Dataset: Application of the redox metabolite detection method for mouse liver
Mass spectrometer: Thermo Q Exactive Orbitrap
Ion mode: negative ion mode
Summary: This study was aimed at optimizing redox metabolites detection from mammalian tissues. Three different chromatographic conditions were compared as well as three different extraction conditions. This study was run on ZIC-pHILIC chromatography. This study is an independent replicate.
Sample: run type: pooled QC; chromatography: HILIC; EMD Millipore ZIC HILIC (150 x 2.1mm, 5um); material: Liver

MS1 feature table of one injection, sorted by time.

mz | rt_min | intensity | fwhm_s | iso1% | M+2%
224.906 | 0.03 | 5.9e4 | 3 | - | -
228.932 | 0.11 | 1.1e5 | 11 | - | -
255.243 | 0.23 | 2.5e5 | 6 | - | -
241.227 | 0.23 | 3.8e4 | 5 | - | -
115.077 | 0.23 | 4.5e5 | 6 | - | -
293.180 | 0.23 | 1.4e5 | 14 | - | -
254.224 | 0.23 | 8.4e4 | 14 | - | -
312.176 | 0.23 | 8.1e4 | 14 | - | -
250.148 | 0.23 | 6.5e4 | 14 | - | -
309.178 | 0.23 | 4.3e4 | 14 | - | -
89.025 | 0.26 | 3.3e5 | 14 | - | -
101.062 | 0.26 | 2.1e5 | 8 | - | -
100.987 | 0.26 | 2.1e5 | 5 | - | -
76.971 | 0.26 | 1.9e5 | 5 | - | -
93.036 | 0.26 | 1.8e5 | 11 | - | -
114.938 | 0.26 | 1.6e5 | 15 | - | -
133.089 | 0.26 | 1.5e5 | 6 | - | -
105.937 | 0.26 | 1.1e5 | 5 | - | -
239.062 | 0.26 | 7.2e4 | 14 | - | -
145.053 | 0.26 | 6.7e4 | 15 | - | -
280.239 | 0.26 | 5.0e4 | 14 | - | -
180.991 | 0.26 | 4.5e4 | 12 | - | -
187.100 | 0.26 | 4.1e4 | 12 | - | -
272.886 | 0.28 | 8.0e4 | 14 | - | -
165.043 | 0.28 | 1.9e5 | 12 | - | -
87.046 | 0.28 | 1.7e5 | 8 | - | -
117.930 | 0.28 | 1.7e5 | 14 | - | -
115.042 | 0.28 | 1.6e5 | 17 | - | -
117.021 | 0.28 | 1.5e5 | 11 | - | -
171.105 | 0.28 | 1.3e5 | 12 | - | -
157.089 | 0.28 | 1.1e5 | 12 | - | -
205.162 | 0.28 | 1.1e5 | 12 | - | -
196.986 | 0.28 | 9.9e4 | 15 | - | -
80.966 | 0.28 | 8.7e4 | 14 | - | -
96.979 | 0.28 | 8.6e4 | 17 | - | -
118.043 | 0.28 | 7.8e4 | 15 | - | -
227.074 | 0.28 | 7.1e4 | 14 | - | -
155.110 | 0.28 | 6.7e4 | 15 | - | -
130.933 | 0.28 | 6.3e4 | 14 | - | -
224.086 | 0.28 | 5.5e4 | 14 | - | -
161.011 | 0.28 | 4.6e4 | 12 | - | -
244.908 | 0.28 | 3.8e4 | 14 | - | -
233.157 | 0.30 | 1.7e5 | 14 | 16 | -
261.152 | 0.31 | 1.5e5 | 13 | - | -
168.084 | 0.31 | 1.2e5 | 14 | - | -
249.152 | 0.31 | 1.1e5 | 14 | - | -
188.941 | 0.31 | 1.1e5 | 12 | - | -
171.068 | 0.31 | 5.7e4 | 12 | - | -
220.149 | 0.31 | 5.0e4 | 14 | - | -
320.899 | 0.31 | 4.2e4 | 13 | - | -
166.025 | 0.31 | 4.2e4 | 12 | - | -
178.905 | 0.31 | 3.7e4 | 12 | - | -
298.917 | 0.31 | 3.7e4 | 14 | - | -
311.172 | 0.33 | 4.5e5 | 14 | - | -
112.987 | 0.33 | 3.6e5 | 8 | - | -
265.151 | 0.33 | 2.7e5 | 14 | 15 | -
297.157 | 0.33 | 1.1e5 | 14 | - | -
200.176 | 0.33 | 1.0e5 | 12 | - | -
284.271 | 0.33 | 9.8e4 | 14 | - | -
138.022 | 0.33 | 9.5e4 | 15 | - | -
331.004 | 0.33 | 8.9e4 | 14 | - | -
135.969 | 0.33 | 6.4e4 | 5 | - | -
242.223 | 0.33 | 6.0e4 | 13 | - | -
182.012 | 0.33 | 5.4e4 | 12 | - | -
185.084 | 0.33 | 4.8e4 | 12 | - | -
283.258 | 0.33 | 4.6e4 | 10 | - | -
258.924 | 0.33 | 4.0e4 | 14 | - | -
165.021 | 0.36 | 4.5e5 | 14 | - | -
269.252 | 0.36 | 1.6e5 | 14 | - | -
267.236 | 0.36 | 9.5e4 | 14 | - | -
143.918 | 0.36 | 6.7e4 | 15 | - | -
146.027 | 0.36 | 5.7e4 | 9 | - | -
204.916 | 0.36 | 4.8e4 | 12 | - | -
163.115 | 0.36 | 4.3e4 | 12 | - | -
239.204 | 0.36 | 4.3e4 | 14 | 24 | -
154.016 | 0.36 | 4.0e4 | 12 | - | -
326.192 | 0.38 | 9.7e4 | 13 | - | -
87.046 | 0.38 | 1.7e5 | 5 | - | -
177.094 | 0.38 | 1.1e5 | 12 | - | -
147.032 | 0.38 | 9.1e4 | 15 | - | -
105.022 | 0.38 | 6.6e4 | 14 | - | -
169.089 | 0.38 | 6.4e4 | 12 | - | -
128.037 | 0.38 | 6.4e4 | 9 | - | -
270.254 | 0.38 | 5.2e4 | 7 | - | -
121.031 | 0.41 | 4.7e5 | 14 | - | -
166.056 | 0.41 | 1.9e5 | 14 | - | -
101.062 | 0.41 | 1.7e5 | 11 | - | -
95.982 | 0.41 | 1.3e5 | 18 | - | -
135.947 | 0.41 | 1.1e5 | 9 | - | -
135.032 | 0.41 | 1.0e5 | 9 | - | -
143.073 | 0.41 | 9.2e4 | 15 | - | -
140.980 | 0.41 | 7.8e4 | 14 | - | -
206.952 | 0.41 | 7.7e4 | 12 | - | -
459.332 | 0.41 | 6.8e4 | 13 | 36 | -
162.962 | 0.41 | 6.5e4 | 12 | - | -
145.125 | 0.41 | 5.7e4 | 15 | - | -
198.956 | 0.41 | 5.5e4 | 12 | - | -
170.030 | 0.41 | 5.0e4 | 12 | - | -
150.004 | 0.41 | 4.7e4 | 15 | - | -
264.163 | 0.43 | 1.3e5 | 14 | - | -
